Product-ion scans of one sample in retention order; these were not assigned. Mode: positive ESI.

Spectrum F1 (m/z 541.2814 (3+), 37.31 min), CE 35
{482.173, 3};{491.352, 19};{497.835, 5};{509.720, 15};{525.616, 13};{582.739, 3};{680.013, 6};{728.069, 2};
{736.271, 100};{736.927, 63}

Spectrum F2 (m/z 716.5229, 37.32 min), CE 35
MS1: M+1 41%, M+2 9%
{575.445, 100}

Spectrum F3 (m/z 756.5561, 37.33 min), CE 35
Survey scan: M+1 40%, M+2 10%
{428.185, 14};{467.281, 15};{478.460, 60};{496.347, 57};{500.468, 100};{566.849, 23};{615.413, 20};{627.338, 14};
{734.617, 38};{738.300, 47}

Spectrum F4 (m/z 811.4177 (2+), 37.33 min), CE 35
{666.221, 11};{680.234, 49};{681.084, 17};{722.772, 13};{736.785, 100};{737.464, 38};{788.541, 24};{793.688, 13};
{1165.539, 19};{1222.555, 10}

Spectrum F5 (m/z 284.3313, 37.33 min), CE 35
{102.108, 19};{108.108, 33};{172.027, 38};{211.082, 15};{222.977, 100};{239.166, 24};{242.059, 59};{246.204, 26};
{265.976, 18};{267.041, 23}

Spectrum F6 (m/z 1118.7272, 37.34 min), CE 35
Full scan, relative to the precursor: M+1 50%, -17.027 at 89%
{340.264, 34};{429.434, 39};{609.399, 56};{610.324, 100};{663.410, 34};{682.319, 28};{731.639, 47};{764.295, 30};
{956.136, 17};{1100.603, 11}

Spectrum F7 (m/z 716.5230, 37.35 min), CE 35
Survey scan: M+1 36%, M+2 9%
{575.391, 100}

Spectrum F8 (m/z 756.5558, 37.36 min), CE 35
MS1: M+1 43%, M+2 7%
{440.850, 14};{478.418, 53};{496.030, 34};{500.531, 100};{605.933, 24};{649.239, 15};{711.401, 15};{712.477, 14};
{734.366, 30};{738.826, 15}

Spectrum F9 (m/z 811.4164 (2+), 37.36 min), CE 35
{666.581, 12};{679.903, 12};{680.568, 44};{722.810, 11};{736.406, 13};{737.020, 100};{788.493, 21};{793.650, 9};
{1165.516, 22};{1222.427, 8}

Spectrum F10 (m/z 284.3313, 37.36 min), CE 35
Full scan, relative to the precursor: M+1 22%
{154.080, 53};{171.941, 43};{204.155, 25};{214.090, 27};{225.040, 24};{239.214, 48};{240.096, 34};{242.074, 100};
{246.168, 92};{248.162, 39}

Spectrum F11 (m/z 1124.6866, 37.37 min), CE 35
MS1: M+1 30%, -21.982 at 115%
{864.335, 2};{995.637, 7};{1037.738, 2};{1038.592, 3};{1065.667, 27};{1066.589, 100};{1067.523, 5};{1096.631, 4};
{1106.022, 9};{1106.653, 21}

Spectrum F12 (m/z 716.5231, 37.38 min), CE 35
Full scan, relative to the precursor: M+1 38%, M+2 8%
{575.442, 100}

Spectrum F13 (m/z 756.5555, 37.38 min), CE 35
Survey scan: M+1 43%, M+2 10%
{441.401, 18};{478.356, 100};{496.369, 40};{500.413, 54};{606.421, 45};{615.371, 16};{627.743, 17};{702.340, 19};
{713.320, 19};{738.307, 26}

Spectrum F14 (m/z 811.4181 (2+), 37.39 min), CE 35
{666.231, 15};{680.209, 48};{680.972, 22};{722.847, 11};{736.768, 100};{737.503, 40};{788.465, 27};{1066.499, 8};
{1164.559, 8};{1165.573, 23}

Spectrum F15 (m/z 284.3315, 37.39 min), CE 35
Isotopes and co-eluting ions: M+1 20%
{86.122, 76};{98.998, 27};{176.846, 44};{200.058, 17};{204.027, 53};{225.071, 46};{226.057, 24};{245.993, 46};
{248.224, 100};{248.899, 27}

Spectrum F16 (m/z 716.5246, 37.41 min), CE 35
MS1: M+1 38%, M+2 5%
{575.484, 100}

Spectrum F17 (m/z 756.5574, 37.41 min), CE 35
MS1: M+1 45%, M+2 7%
{419.277, 17};{478.356, 75};{496.233, 24};{500.447, 100};{559.347, 26};{573.252, 18};{605.933, 25};{615.592, 18};
{711.405, 19};{733.914, 22}

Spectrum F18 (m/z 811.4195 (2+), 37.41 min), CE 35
{666.200, 13};{680.291, 50};{681.048, 14};{722.793, 14};{736.780, 100};{737.512, 32};{788.498, 20};{793.993, 11};
{1164.603, 11};{1165.608, 18}

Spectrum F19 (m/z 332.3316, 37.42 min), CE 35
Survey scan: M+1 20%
{132.046, 18};{177.130, 16};{258.099, 33};{275.306, 24};{284.133, 15};{287.331, 17};{297.219, 17};{302.057, 48};
{314.300, 100};{322.920, 36}

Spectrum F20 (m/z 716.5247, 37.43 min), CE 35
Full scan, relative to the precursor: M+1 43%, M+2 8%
{575.408, 100}

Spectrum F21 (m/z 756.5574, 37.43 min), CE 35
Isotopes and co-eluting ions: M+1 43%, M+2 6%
{421.345, 7};{478.376, 24};{496.404, 7};{500.436, 100};{574.233, 7};{605.793, 8};{614.735, 14};{615.391, 25};
{652.865, 8};{738.413, 19}

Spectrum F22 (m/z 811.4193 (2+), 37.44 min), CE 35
{666.196, 12};{680.209, 49};{680.966, 11};{722.862, 16};{736.716, 100};{737.468, 24};{788.241, 15};{793.957, 7};
{1164.493, 10};{1165.511, 15}

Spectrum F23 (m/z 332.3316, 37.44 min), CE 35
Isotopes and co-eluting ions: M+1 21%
{240.296, 100}

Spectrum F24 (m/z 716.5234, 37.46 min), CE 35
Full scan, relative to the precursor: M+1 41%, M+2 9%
{575.437, 100}

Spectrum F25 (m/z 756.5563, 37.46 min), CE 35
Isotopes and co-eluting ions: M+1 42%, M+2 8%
{419.149, 14};{455.125, 35};{496.348, 47};{500.241, 100};{505.424, 27};{531.021, 12};{573.505, 14};{606.198, 39};
{609.426, 12};{741.740, 21}

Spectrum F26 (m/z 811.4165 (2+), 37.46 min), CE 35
{666.488, 12};{680.387, 48};{722.813, 10};{736.919, 100};{788.367, 12};{794.060, 6};{1066.478, 6};{1164.633, 7};
{1165.554, 13};{1222.545, 7}

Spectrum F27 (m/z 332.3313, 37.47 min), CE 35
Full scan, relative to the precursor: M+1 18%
{240.297, 100}

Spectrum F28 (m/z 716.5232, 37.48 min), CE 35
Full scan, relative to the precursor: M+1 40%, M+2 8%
{575.427, 100}

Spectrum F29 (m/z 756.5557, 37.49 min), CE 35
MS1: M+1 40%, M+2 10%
{460.466, 8};{478.567, 35};{496.253, 57};{500.463, 100};{604.739, 15};{606.085, 18};{697.354, 10};{710.931, 13};
{734.307, 11};{738.529, 24}

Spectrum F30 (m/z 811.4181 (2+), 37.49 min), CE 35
{666.283, 14};{680.250, 44};{680.934, 13};{722.961, 12};{736.826, 100};{737.561, 28};{788.524, 24};{793.691, 15};
{1165.542, 17};{1222.549, 8}

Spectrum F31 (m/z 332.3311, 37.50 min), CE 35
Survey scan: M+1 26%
{240.300, 100}

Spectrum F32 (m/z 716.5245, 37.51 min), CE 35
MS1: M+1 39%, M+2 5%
{575.446, 100}

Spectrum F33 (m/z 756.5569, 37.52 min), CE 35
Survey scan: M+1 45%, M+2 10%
{411.238, 24};{478.458, 35};{496.283, 71};{500.350, 100};{576.749, 16};{593.457, 21};{605.811, 44};{615.430, 30};
{627.405, 32};{711.380, 20}

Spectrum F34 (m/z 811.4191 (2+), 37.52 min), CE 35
{666.216, 10};{679.893, 12};{680.556, 32};{722.768, 9};{736.914, 100};{788.709, 20};{793.656, 7};{1164.500, 6};
{1165.524, 14};{1222.509, 7}

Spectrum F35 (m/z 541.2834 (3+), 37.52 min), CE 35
{491.350, 10};{497.658, 3};{509.657, 8};{525.041, 2};{525.726, 4};{680.072, 4};{736.510, 100};{737.393, 2}

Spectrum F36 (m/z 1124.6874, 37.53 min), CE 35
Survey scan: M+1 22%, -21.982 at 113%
{864.503, 2};{994.542, 3};{995.591, 7};{1038.667, 5};{1065.669, 45};{1066.602, 100};{1067.574, 3};{1096.594, 3};
{1105.762, 11};{1106.650, 25}

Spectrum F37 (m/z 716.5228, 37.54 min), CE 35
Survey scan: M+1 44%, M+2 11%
{575.448, 100}

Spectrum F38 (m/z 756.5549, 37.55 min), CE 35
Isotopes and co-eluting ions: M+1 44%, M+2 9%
{478.357, 38};{496.469, 55};{500.264, 100};{573.565, 22};{575.385, 16};{605.870, 13};{615.417, 18};{693.133, 15};
{734.063, 19};{741.361, 14}

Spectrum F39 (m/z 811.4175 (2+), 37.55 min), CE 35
{666.277, 15};{680.417, 57};{722.963, 18};{736.466, 20};{737.070, 100};{788.418, 18};{793.711, 15};{1164.557, 9};
{1165.494, 18};{1222.485, 10}

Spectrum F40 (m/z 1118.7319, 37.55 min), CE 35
{609.984, 89};{610.714, 100};{777.402, 16};{791.868, 47};{939.539, 45}

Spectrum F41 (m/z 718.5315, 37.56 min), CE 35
{575.422, 11};{576.703, 26};{577.423, 100}

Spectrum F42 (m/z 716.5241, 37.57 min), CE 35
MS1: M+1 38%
{575.423, 100}

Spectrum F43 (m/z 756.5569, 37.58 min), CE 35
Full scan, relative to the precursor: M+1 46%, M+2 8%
{419.094, 15};{478.417, 27};{496.448, 52};{500.395, 100};{576.071, 18};{587.110, 22};{606.527, 24};{615.792, 82};
{665.643, 24};{738.356, 29}

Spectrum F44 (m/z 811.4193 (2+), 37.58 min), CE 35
{666.232, 14};{679.771, 8};{680.454, 39};{722.963, 12};{736.945, 100};{788.510, 19};{793.634, 6};{1164.639, 6};
{1165.548, 12};{1222.578, 6}

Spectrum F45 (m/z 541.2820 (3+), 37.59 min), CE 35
{491.359, 12};{497.954, 4};{509.702, 10};{525.627, 5};{582.806, 3};{680.040, 4};{736.500, 100};{737.476, 3}

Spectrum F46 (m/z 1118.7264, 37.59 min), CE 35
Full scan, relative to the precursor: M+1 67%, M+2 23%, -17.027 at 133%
{449.243, 37};{521.259, 42};{609.228, 100};{682.322, 38};{792.472, 56};{795.372, 96};{960.936, 79};{977.844, 60};
{1063.767, 69};{1100.318, 96}

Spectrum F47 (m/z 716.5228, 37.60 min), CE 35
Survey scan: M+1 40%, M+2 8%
{575.428, 100}

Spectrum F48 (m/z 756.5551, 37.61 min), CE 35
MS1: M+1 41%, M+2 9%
{405.730, 46};{496.430, 52};{500.391, 100};{573.579, 33};{601.432, 26};{609.457, 24};{615.508, 39};{655.354, 50};
{674.589, 36};{734.753, 23}

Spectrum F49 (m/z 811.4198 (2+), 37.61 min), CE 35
{666.208, 16};{680.247, 64};{680.945, 17};{723.013, 19};{728.241, 13};{736.804, 100};{737.578, 44};{788.569, 22};
{793.606, 16};{1165.551, 19}

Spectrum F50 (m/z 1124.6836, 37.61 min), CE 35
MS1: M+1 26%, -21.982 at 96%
{994.538, 4};{995.635, 7};{1038.662, 3};{1065.654, 41};{1066.613, 100};{1067.580, 2};{1096.558, 4};{1105.647, 9};
{1106.647, 27}

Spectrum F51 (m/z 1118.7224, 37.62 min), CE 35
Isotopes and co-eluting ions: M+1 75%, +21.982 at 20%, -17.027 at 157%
{398.366, 51};{574.183, 19};{609.178, 100};{610.171, 44};{632.635, 48};{833.178, 41};{1061.489, 17};{1100.630, 48}

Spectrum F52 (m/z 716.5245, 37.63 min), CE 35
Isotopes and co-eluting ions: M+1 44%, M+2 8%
{575.382, 100}

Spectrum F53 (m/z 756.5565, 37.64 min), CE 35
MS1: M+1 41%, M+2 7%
{449.437, 21};{496.233, 59};{500.458, 100};{518.119, 41};{558.659, 36};{573.159, 38};{579.139, 19};{615.318, 20};
{616.386, 31};{736.647, 26}

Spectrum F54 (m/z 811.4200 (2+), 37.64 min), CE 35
{666.273, 14};{679.797, 11};{680.492, 58};{722.956, 15};{736.797, 100};{737.552, 35};{788.348, 19};{1066.531, 8};
{1164.544, 9};{1165.522, 18}

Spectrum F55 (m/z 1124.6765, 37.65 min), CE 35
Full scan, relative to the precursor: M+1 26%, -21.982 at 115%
{864.561, 3};{994.565, 7};{995.579, 7};{1038.673, 4};{1065.615, 81};{1066.607, 100};{1095.550, 3};{1096.590, 4};
{1105.653, 18};{1106.602, 25}

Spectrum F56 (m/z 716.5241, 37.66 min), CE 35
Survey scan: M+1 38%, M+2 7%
{575.431, 100}

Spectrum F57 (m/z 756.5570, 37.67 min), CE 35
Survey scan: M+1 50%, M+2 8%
{308.076, 30};{478.468, 71};{496.340, 74};{500.286, 100};{518.274, 34};{572.777, 21};{593.600, 20};{605.987, 30};
{733.794, 22};{743.793, 39}

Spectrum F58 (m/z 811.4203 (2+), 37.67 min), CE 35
{666.582, 15};{680.233, 49};{680.964, 14};{722.968, 19};{736.740, 100};{737.464, 29};{788.479, 20};{793.656, 9};
{1164.455, 10};{1165.516, 19}

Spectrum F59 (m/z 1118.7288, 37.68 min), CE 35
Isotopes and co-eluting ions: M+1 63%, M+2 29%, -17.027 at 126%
{325.219, 54};{429.418, 59};{578.370, 21};{598.134, 52};{610.167, 45};{745.571, 37};{794.508, 29};{1043.463, 36};
{1074.820, 25};{1100.640, 100}

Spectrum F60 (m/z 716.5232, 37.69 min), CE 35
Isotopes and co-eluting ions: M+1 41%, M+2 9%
{575.402, 100}

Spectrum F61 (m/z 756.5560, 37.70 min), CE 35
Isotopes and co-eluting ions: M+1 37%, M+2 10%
{478.516, 100};{496.419, 56};{500.348, 69};{558.875, 24};{573.445, 12};{615.538, 29};{658.164, 18};{703.692, 12};
{718.279, 35};{737.800, 15}

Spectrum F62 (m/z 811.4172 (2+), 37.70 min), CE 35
{666.269, 9};{680.404, 53};{723.142, 10};{736.930, 100};{788.501, 15};{793.715, 7};{1066.508, 6};{1164.562, 7};
{1165.546, 14};{1222.489, 7}

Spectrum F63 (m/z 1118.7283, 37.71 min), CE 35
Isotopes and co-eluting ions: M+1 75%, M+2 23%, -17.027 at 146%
{388.380, 30};{605.458, 21};{610.335, 100};{775.428, 33};{794.766, 28};{906.996, 31};{1045.688, 47};{1057.060, 22};
{1059.229, 20};{1081.466, 41}

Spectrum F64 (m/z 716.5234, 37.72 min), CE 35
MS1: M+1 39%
{575.409, 100}

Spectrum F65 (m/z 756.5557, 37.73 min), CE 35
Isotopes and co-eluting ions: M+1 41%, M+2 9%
{419.247, 17};{441.291, 34};{478.430, 55};{496.334, 29};{500.361, 100};{575.791, 13};{601.277, 22};{716.292, 21};
{734.921, 31}

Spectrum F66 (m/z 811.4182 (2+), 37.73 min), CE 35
{666.341, 15};{680.274, 51};{681.070, 16};{722.960, 17};{728.323, 9};{736.821, 100};{737.526, 29};{788.616, 23};
{1164.490, 8};{1165.476, 17}

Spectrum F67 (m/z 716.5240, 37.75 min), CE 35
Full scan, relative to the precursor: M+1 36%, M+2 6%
{575.433, 100}

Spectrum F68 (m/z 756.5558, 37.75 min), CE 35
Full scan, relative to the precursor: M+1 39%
{478.401, 34};{496.343, 45};{500.289, 100};{500.917, 14};{518.234, 16};{567.439, 18};{606.230, 33};{615.447, 18};
{712.364, 12};{738.281, 9}

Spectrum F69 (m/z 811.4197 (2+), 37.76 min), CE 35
{666.237, 10};{679.940, 20};{680.579, 42};{722.951, 15};{736.434, 18};{737.057, 100};{788.315, 13};{793.617, 12};
{1066.484, 8};{1165.542, 18}

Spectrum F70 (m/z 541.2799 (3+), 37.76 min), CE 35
{481.973, 3};{491.311, 20};{497.677, 3};{509.693, 11};{525.764, 9};{679.775, 5};{680.413, 4};{736.276, 100};
{736.882, 60};{737.559, 5}

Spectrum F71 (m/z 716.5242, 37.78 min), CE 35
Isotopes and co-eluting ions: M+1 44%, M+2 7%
{575.479, 100}

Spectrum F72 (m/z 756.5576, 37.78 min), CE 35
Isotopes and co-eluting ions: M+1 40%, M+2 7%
{317.213, 12};{446.081, 32};{455.331, 15};{469.142, 22};{478.401, 51};{496.266, 99};{500.283, 100};{518.539, 41};
{575.739, 16};{712.389, 18}

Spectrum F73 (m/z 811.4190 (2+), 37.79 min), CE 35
{666.214, 13};{680.251, 52};{680.898, 13};{722.892, 15};{736.818, 100};{737.609, 25};{788.479, 22};{793.983, 8};
{1165.573, 19};{1222.568, 8}

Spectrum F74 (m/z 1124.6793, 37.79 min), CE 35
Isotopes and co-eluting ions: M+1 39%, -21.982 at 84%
{864.538, 2};{994.708, 5};{995.611, 7};{1038.634, 4};{1065.572, 47};{1066.583, 100};{1067.673, 3};{1096.604, 3};
{1105.704, 13};{1106.641, 22}

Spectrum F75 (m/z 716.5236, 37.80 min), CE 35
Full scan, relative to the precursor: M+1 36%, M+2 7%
{575.422, 100}

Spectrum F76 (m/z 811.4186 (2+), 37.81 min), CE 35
{666.232, 11};{679.962, 14};{680.571, 52};{723.006, 20};{736.743, 100};{737.502, 30};{788.499, 21};{793.657, 10};
{1164.574, 10};{1165.547, 16}

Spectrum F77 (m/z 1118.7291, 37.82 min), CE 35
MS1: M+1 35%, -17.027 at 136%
{609.250, 62};{610.536, 58};{654.112, 23};{665.124, 49};{681.742, 21};{732.632, 100};{971.644, 14};{1100.552, 48}

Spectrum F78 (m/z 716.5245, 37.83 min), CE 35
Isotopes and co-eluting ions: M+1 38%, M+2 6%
{575.430, 100}

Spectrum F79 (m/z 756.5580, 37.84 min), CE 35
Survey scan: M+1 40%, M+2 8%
{478.376, 25};{496.465, 37};{500.279, 100};{575.657, 19};{606.598, 25};{615.613, 15};{627.741, 21};{681.186, 17};
{734.354, 21};{738.305, 15}

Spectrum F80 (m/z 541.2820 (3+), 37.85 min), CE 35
{491.383, 9};{497.703, 3};{509.778, 8};{525.675, 7};{680.183, 5};{736.530, 100};{737.359, 5}

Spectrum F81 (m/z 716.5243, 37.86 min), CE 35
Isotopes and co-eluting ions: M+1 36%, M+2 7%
{575.488, 100}

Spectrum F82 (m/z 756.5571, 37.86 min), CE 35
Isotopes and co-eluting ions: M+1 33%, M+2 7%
{447.110, 16};{450.032, 15};{478.414, 35};{496.383, 38};{500.304, 100};{501.348, 15};{502.101, 21};{573.539, 19};
{595.174, 14};{738.202, 58}

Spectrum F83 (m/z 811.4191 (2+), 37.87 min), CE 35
{666.297, 8};{680.234, 46};{680.999, 17};{722.836, 12};{736.769, 100};{737.481, 34};{788.487, 23};{793.594, 11};
{1066.458, 7};{1165.526, 18}

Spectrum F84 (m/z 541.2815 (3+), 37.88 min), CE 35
{491.348, 14};{497.936, 3};{509.756, 10};{525.682, 5};{680.111, 4};{736.533, 100}

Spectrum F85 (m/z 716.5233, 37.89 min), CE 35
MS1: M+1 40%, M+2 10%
{575.447, 100}

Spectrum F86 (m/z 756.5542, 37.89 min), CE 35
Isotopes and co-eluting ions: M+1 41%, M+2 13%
{478.191, 27};{496.367, 49};{500.458, 100};{558.006, 17};{575.494, 23};{594.706, 14};{615.415, 37};{669.453, 15};
{679.218, 21};{711.213, 29}

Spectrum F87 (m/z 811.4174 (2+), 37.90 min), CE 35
{666.397, 17};{680.246, 44};{680.963, 14};{722.784, 14};{736.812, 100};{737.477, 34};{788.326, 14};{789.021, 11};
{793.599, 11};{1165.537, 19}

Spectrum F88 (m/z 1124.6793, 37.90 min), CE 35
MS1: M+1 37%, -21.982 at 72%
{864.582, 2};{994.599, 4};{995.616, 7};{1038.605, 3};{1065.649, 38};{1066.609, 100};{1067.611, 3};{1096.719, 4};
{1105.872, 11};{1106.668, 21}

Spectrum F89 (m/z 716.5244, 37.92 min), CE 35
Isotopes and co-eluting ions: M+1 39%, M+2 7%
{575.395, 100}

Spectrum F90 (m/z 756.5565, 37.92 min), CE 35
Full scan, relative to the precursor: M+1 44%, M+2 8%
{478.267, 57};{496.336, 71};{500.484, 100};{518.403, 22};{561.712, 24};{574.311, 24};{575.537, 24};{606.272, 27};
{615.623, 38};{738.576, 30}

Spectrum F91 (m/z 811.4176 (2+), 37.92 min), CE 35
{666.249, 9};{679.921, 14};{680.611, 41};{722.973, 15};{736.291, 13};{736.983, 100};{788.286, 13};{793.650, 8};
{1164.469, 8};{1165.492, 17}

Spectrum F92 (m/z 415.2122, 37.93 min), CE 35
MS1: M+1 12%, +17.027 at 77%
{119.070, 100};{127.088, 12};{133.045, 17};{246.993, 8};{276.952, 23};{279.199, 9};{295.003, 35};{396.153, 12};
{397.273, 7};{406.720, 10}

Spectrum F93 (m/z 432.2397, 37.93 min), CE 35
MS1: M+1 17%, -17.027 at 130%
{226.190, 2};{261.760, 4};{312.317, 3};{352.310, 3};{377.786, 4};{386.409, 3};{410.383, 3};{415.188, 100};
{415.827, 4};{424.371, 3}

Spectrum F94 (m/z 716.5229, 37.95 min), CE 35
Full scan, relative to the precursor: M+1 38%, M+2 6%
{575.478, 100}

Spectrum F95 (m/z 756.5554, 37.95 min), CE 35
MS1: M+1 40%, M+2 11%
{337.409, 19};{456.325, 21};{478.312, 49};{496.454, 80};{500.394, 100};{573.525, 29};{599.872, 22};{606.308, 40};
{606.942, 22};{615.507, 18}

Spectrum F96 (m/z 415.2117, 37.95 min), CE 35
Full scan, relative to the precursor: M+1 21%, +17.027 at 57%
{119.160, 100};{127.080, 9};{133.092, 18};{247.042, 7};{259.149, 4};{277.112, 15};{279.150, 9};{295.032, 35};
{396.214, 3};{397.250, 7}

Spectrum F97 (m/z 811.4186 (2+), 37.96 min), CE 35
{666.405, 14};{680.391, 49};{723.065, 13};{736.921, 100};{737.967, 6};{788.573, 16};{793.702, 7};{1066.381, 6};
{1165.456, 13};{1222.585, 6}

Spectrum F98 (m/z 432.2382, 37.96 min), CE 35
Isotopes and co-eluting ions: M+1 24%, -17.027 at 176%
{295.360, 2};{335.066, 3};{396.291, 3};{415.015, 100};{423.417, 6}

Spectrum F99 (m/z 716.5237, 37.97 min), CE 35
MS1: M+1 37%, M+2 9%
{575.441, 100}

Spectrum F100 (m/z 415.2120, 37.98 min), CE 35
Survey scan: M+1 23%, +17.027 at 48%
{117.111, 7};{119.107, 100};{127.071, 8};{133.087, 18};{151.155, 7};{247.165, 7};{277.081, 21};{279.179, 11};
{295.134, 32};{397.217, 5}

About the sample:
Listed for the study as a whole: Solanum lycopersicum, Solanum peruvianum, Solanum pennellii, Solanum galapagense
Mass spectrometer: LTQ-FT (Thermo Fisher Scientific)
This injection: cultivar: LA0372; tissue: fruit; organism: Solanum peruvianum
Data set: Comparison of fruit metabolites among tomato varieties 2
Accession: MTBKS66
